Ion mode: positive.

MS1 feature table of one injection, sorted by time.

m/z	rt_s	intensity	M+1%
147.080	65	2.6e1	-
210.944	65	1.8e1	-
102.059	65	1.2e1	-
102.093	65	1.8e1	-
113.966	65	1.7e1	-
106.053	65	9.9e0	-
527.168	65	6.1e0	-
174.087	65	6.1e0	-
185.946	66	5.2e0	-
115.044	66	1.9e1	-
368.003	67	1.8e1	-
394.992	67	1.4e1	-
306.016	67	1.3e1	-
145.055	67	7.1e0	-
130.053	67	4.2e1	-
205.956	67	3.0e1	-
495.013	67	1.6e1	-
133.058	67	8.1e0	-
293.081	67	7.1e0	-
231.971	68	1.5e1	-
138.057	68	1.1e1	-
365.014	68	7.1e0	-
184.078	68	7.1e0	-
231.977	68	1.7e1	-
152.059	68	7.1e0	-
129.020	70	7.8e0	-
189.045	70	2.0e1	-
400.974	70	5.1e0	-
643.168	71	1.3e1	-
148.069	72	3.7e1	-
133.063	72	8.5e0	-
219.033	72	8.1e0	-
107.074	73	8.1e0	-
131.039	73	7.1e0	-
145.972	74	9.1e0	-
115.041	74	1.3e1	-
157.020	75	2.1e1	-
130.971	75	1.5e1	-
101.034	75	4.1e0	-
143.962	75	1.2e1	-
140.962	75	5.1e0	-
128.957	76	2.0e1	-
143.037	76	1.9e1	-
113.026	76	1.6e1	-
265.021	76	8.1e0	-
145.968	76	1.6e1	-
299.932	77	5.1e0	-
102.095	77	1.8e1	-
275.992	78	2.3e1	-
145.975	78	1.3e1	-
405.992	78	1.0e1	-
440.035	78	9.1e0	-
386.026	79	2.7e1	-
124.045	80	2.6e1	-
338.100	80	1.3e1	-
116.067	80	7.1e0	-
306.001	81	1.1e1	-
306.970	81	6.1e0	-
117.941	81	5.1e0	-
155.003	82	2.0e1	-
141.023	82	1.4e1	-
145.047	82	6.1e0	-
102.097	83	1.9e1	-
127.041	83	1.0e1	-
158.006	83	6.1e0	-
158.968	84	2.1e1	-
143.963	85	1.7e1	-
104.055	85	2.5e1	-
191.022	85	1.4e1	-
130.968	85	1.4e1	-
145.013	85	9.1e0	-
104.111	86	2.1e1	-
417.964	86	1.3e1	-
106.051	86	6.1e0	-
408.003	86	1.3e1	-
152.058	86	1.2e1	-
147.082	86	7.1e0	-
114.972	87	7.3e0	-
118.091	88	1.0e1	-
402.915	88	6.1e0	-
227.022	89	4.5e1	-
454.997	89	1.5e1	-
141.020	89	4.5e1	-
462.987	89	4.4e1	-
123.008	89	2.1e1	-
187.026	90	3.0e1	-
451.991	90	2.6e1	-
431.017	90	1.1e1	-
443.970	90	1.1e1	-
682.925	90	2.3e1	-
189.125	90	1.0e1	-
391.998	91	3.4e1	-
683.931	91	2.2e1	-
140.012	91	1.9e1	-
643.005	91	6.1e0	-
193.042	91	2.6e1	-
435.982	92	2.5e1	-
485.030	92	1.5e1	-
675.183	92	6.1e0	-
346.110	92	5.1e0	-
201.962	92	4.4e1	-
291.965	92	2.7e1	-
256.131	92	1.3e1	-
408.016	92	1.1e1	-
187.115	92	1.1e1	-
138.059	92	5.1e0	-
673.175	93	4.3e1	-
446.987	93	8.0e0	-
260.001	93	5.1e0	-
673.191	93	3.8e1	-
263.960	94	2.6e1	-
415.107	94	1.1e1	-
249.036	94	5.4e0	-
128.958	94	1.5e1	-
348.082	95	1.6e1	-
142.972	95	7.1e0	-
130.969	96	2.1e1	-
230.987	96	1.1e1	-
193.932	96	8.1e0	-
202.946	96	8.1e0	-
128.955	97	1.9e1	-
229.982	97	1.3e1	-
258.901	97	4.8e0	-
155.009	98	2.6e1	-
147.080	98	5.9e0	-
228.970	98	3.0e1	-
130.052	99	4.3e1	-
102.094	100	1.8e1	-
154.966	100	5.1e0	-
255.997	100	5.1e0	-
263.012	100	5.1e0	-
101.966	100	5.1e0	-
104.110	101	9.1e0	-
129.024	101	1.7e1	-
207.060	101	1.2e1	-
161.048	101	8.1e0	-
158.966	102	3.1e1	-
117.943	102	7.1e0	-
124.049	102	1.5e1	-
157.018	102	8.1e0	-
143.968	103	2.8e1	-
117.937	106	1.4e1	-
127.040	106	1.1e1	-
118.944	106	8.1e0	-
155.008	108	2.6e1	-
121.068	108	1.7e1	-
148.059	108	1.4e1	-
139.966	108	9.5e0	-
349.058	109	1.6e1	-
307.585	109	1.6e1	-
338.110	109	8.1e0	-
344.113	109	6.1e0	-
114.974	109	5.1e0	-
313.576	109	1.8e1	-
568.144	109	1.6e1	-
292.032	109	1.4e1	-
135.950	109	7.1e0	-
128.956	110	2.4e1	-
130.969	111	2.0e1	-
213.983	113	3.7e1	-
119.052	113	4.1e1	-
152.060	113	3.1e1	-
360.999	113	1.6e1	-
245.995	113	7.1e0	-
213.133	114	6.1e0	-
159.028	114	1.3e1	-
159.034	115	1.8e1	-
169.018	116	3.7e1	-
158.971	116	3.5e1	-
241.164	116	2.6e1	-
188.057	116	1.0e1	-
110.022	116	4.1e0	-
350.083	118	7.1e0	-
111.016	118	1.1e1	-
115.968	118	8.4e0	-
260.164	119	3.6e1	-
121.068	119	2.0e1	-
155.007	120	2.7e1	-
229.159	120	1.9e1	-
156.011	120	6.1e0	-
128.956	121	3.2e1	-
307.590	121	1.2e1	-
142.965	121	7.1e0	-
365.109	121	7.6e0	-
112.019	121	7.1e0	-
100.509	121	7.1e0	-
116.074	122	2.4e1	-
288.209	124	1.7e1	-
117.962	125	4.1e0	-
155.005	126	3.1e1	-
308.093	126	1.0e1	-
143.964	126	1.4e1	-
484.112	127	6.1e0	-
143.960	128	1.4e1	-
166.095	128	5.1e0	-
111.021	129	1.6e1	-
241.890	129	7.8e0	-
121.125	129	5.1e0	-
201.008	129	1.3e1	-
139.962	130	7.6e0	-
100.511	131	8.1e0	-
107.075	131	5.1e0	-
110.020	132	6.1e0	-
569.136	132	1.0e1	-
102.949	132	4.1e0	-
147.077	133	5.1e0	-
132.102	133	7.5e0	-
107.072	133	6.1e0	-
150.071	133	5.1e0	-
158.011	134	8.9e0	-
137.069	134	6.1e0	-
241.158	135	8.1e0	-
307.071	135	1.6e1	-
112.965	136	5.1e0	-
102.094	137	2.5e1	-
308.102	137	5.1e0	-
112.020	138	6.1e0	-
184.987	138	4.2e0	-
109.029	138	1.3e1	-
490.136	138	1.0e1	-
540.148	138	8.1e0	-
141.057	139	1.9e1	-
143.961	139	1.3e1	-
132.101	140	5.1e0	-
107.077	140	7.5e0	-
283.137	141	3.8e1	-
128.956	141	3.7e1	-
166.092	142	8.1e0	-
275.124	143	8.1e0	-
145.935	143	9.1e0	-
307.089	144	7.1e0	-
186.962	144	1.7e1	-
155.003	145	3.4e1	-
166.088	145	1.1e1	-
110.019	145	6.1e0	-
387.020	145	6.1e0	-
100.512	146	9.1e0	-
153.021	146	4.4e0	-
145.930	147	6.4e0	-
169.053	147	2.3e1	-
142.968	148	1.4e1	-
128.955	148	3.5e1	-
195.921	148	5.1e0	-
145.970	149	1.0e1	-
117.939	149	1.0e1	-
126.962	149	6.1e0	-
130.967	150	2.3e1	-
201.014	150	1.4e1	-
139.967	150	1.2e1	-
279.102	151	1.8e1	-
143.963	152	1.1e1	-
186.961	153	1.4e1	-
149.064	153	4.2e1	-
422.056	154	5.1e0	-
112.018	155	9.1e0	-
172.006	155	7.2e0	-
201.018	155	1.5e1	-
379.166	155	8.4e0	-
137.065	156	3.9e1	-
100.509	156	7.1e0	-
307.086	156	5.1e0	-
338.108	157	2.9e1	-
111.023	157	2.2e1	-
142.965	157	9.1e0	-
110.021	157	8.0e0	-
100.964	157	5.1e0	-
158.009	157	8.9e0	-
149.959	157	6.1e0	-
422.170	159	2.7e1	-
169.054	159	2.3e1	-
140.000	159	6.1e0	-
128.958	159	4.5e1	-
261.048	160	2.9e1	-
203.149	160	2.5e1	-
412.034	160	1.0e1	-
107.070	160	7.1e0	-
128.954	161	3.6e1	-
110.022	161	8.1e0	-
171.987	162	5.1e0	-
100.014	163	5.1e0	-
129.952	163	5.1e0	-
279.146	164	2.4e1	-
112.958	164	6.1e0	-
130.973	165	3.6e1	-
114.976	165	1.3e1	-
173.134	165	1.0e1	-
100.511	165	6.1e0	-
102.951	165	4.1e0	-
177.060	165	1.1e1	-
155.007	166	3.3e1	-
112.017	166	1.3e1	-
120.081	166	6.1e0	-
303.892	166	6.1e0	-
159.033	167	2.2e1	-
220.053	167	1.4e1	-
115.971	167	1.4e1	-
171.110	168	6.1e0	-
112.963	169	8.4e0	-
111.025	171	2.0e1	-
156.003	171	5.1e0	-
145.935	172	1.1e1	-
110.023	173	9.1e0	-
110.019	174	9.1e0	-
153.009	174	7.1e0	-
201.016	174	2.3e1	-
360.228	175	7.1e0	-
186.965	175	2.2e1	-
139.969	176	1.0e1	-
115.968	177	1.3e1	-
126.962	177	1.0e1	-
185.989	179	1.7e1	-
143.969	180	1.1e1	-
130.016	180	5.1e0	-
241.886	181	6.6e0	-
155.984	181	6.1e0	-
128.956	182	3.6e1	-
261.135	182	2.4e1	-
125.978	182	5.1e0	-
111.983	183	1.3e1	-
136.067	183	1.1e1	-
112.981	183	5.1e0	-
135.108	184	5.1e0	-
107.075	185	8.1e0	-
141.001	185	7.1e0	-
450.166	185	1.8e1	-
130.971	186	3.8e1	-
155.004	186	3.8e1	-
229.159	186	3.1e1	-
145.925	186	5.1e0	-
114.971	187	1.3e1	-
117.966	187	6.1e0	-
110.020	187	6.1e0	-
113.018	188	5.1e0	-
100.509	188	7.1e0	-
102.016	188	7.1e0	-
126.955	188	5.1e0	-
201.019	189	2.0e1	-
116.069	189	5.7e0	-
139.025	189	5.1e0	-
111.984	189	1.3e1	-
143.960	189	1.2e1	-
149.033	190	5.1e0	-
192.071	192	2.1e1	-
130.066	192	2.0e1	-
159.091	192	1.1e1	-
110.019	192	8.1e0	-
209.097	192	1.5e1	-
112.966	192	9.1e0	-
102.095	193	3.1e1	-
159.965	193	1.0e1	-
179.063	193	6.1e0	-
743.205	194	9.1e0	-
231.071	194	7.1e0	-
109.032	194	6.1e0	-
128.955	194	3.6e1	-
236.943	197	5.1e0	-
117.933	198	6.1e0	-
155.005	198	4.1e1	-
107.070	198	5.1e0	-
128.958	199	4.1e1	-
170.068	199	1.6e1	-
169.046	199	1.1e1	-
186.959	200	2.1e1	-
110.024	200	8.1e0	-
139.966	200	9.1e0	-
169.977	200	9.1e0	-
604.197	201	2.0e1	-
130.971	202	4.1e1	-
241.899	202	6.1e0	-
111.022	203	3.2e1	-
114.092	203	1.2e1	-
100.508	203	8.1e0	-
184.983	203	5.1e0	-
201.014	203	2.1e1	-
155.001	204	4.0e1	-
158.006	204	1.1e1	-
147.046	205	2.1e1	19
112.962	206	7.1e0	-
100.512	206	7.1e0	-
112.969	207	1.1e1	-
241.881	207	5.1e0	-
185.990	207	1.5e1	-
130.967	208	3.1e1	-
102.092	208	2.5e1	-
143.963	208	6.1e0	-
149.952	208	7.7e0	-
111.987	209	1.6e1	-
140.961	210	6.1e0	-
158.005	210	7.5e0	-
115.969	211	1.1e1	-
303.879	211	6.1e0	-
111.022	211	3.8e1	-
128.954	211	3.4e1	-
102.095	212	3.1e1	-
185.984	212	2.0e1	-
163.104	213	2.9e1	-
127.082	213	2.5e1	-
332.068	213	1.3e1	-
114.970	214	6.1e0	-
128.957	215	4.2e1	-
